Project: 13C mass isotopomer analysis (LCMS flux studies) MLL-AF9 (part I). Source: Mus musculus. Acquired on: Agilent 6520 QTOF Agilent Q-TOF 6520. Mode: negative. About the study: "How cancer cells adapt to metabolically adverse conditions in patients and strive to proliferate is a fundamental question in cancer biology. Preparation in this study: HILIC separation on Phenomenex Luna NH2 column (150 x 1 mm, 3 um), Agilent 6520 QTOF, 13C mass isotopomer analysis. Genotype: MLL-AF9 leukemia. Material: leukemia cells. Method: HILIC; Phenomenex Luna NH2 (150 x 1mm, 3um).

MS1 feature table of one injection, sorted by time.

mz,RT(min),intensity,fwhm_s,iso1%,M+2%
545.276,16.11,1.3e3,18,-,-
331.919,16.13,2.2e3,21,-,-
271.156,16.13,2.0e3,24,-,-
626.050,16.13,2.0e3,8,-,-
329.921,16.13,1.9e3,22,-,-
531.266,16.13,1.5e3,7,-,-
259.920,16.14,5.2e3,21,-,-
332.916,16.14,3.8e3,20,22,-
210.932,16.14,2.3e3,24,-,-
529.288,16.14,1.7e3,21,-,-
672.221,16.14,1.7e3,63,-,-
148.862,16.14,1.4e3,22,-,-
285.098,16.14,1.3e3,30,-,-
198.953,16.14,1.3e3,23,-,-
390.128,16.14,1.3e3,19,-,-
208.933,16.16,4.8e3,24,-,-
274.053,16.16,2.4e3,16,-,-
388.130,16.16,1.9e3,18,-,-
472.246,16.16,1.8e3,24,-,-
329.091,16.16,1.8e3,19,-,-
136.936,16.16,1.6e3,37,-,-
488.271,16.16,1.4e3,37,-,-
235.180,16.16,1.3e3,13,-,-
554.121,16.18,2.0e3,9,-,-
444.132,16.18,1.7e3,21,-,-
513.292,16.18,1.6e3,21,-,-
649.096,16.19,5.2e3,10,29,18
304.060,16.19,2.2e3,16,-,-
143.107,16.19,1.7e3,61,-,-
635.248,16.21,1.7e3,21,-,-
327.028,16.21,1.6e3,5,-,-
578.236,16.23,2.4e3,8,88,-
232.923,16.24,5.6e3,23,-,-
324.945,16.24,4.0e3,7,-,-
1157.480,16.24,2.8e3,5,61,24
476.073,16.24,2.1e3,4,26,-
291.082,16.26,2.8e3,28,-,-
246.967,16.26,2.8e3,9,-,-
336.897,16.26,1.9e3,24,-,-
228.956,16.26,1.4e3,10,-,-
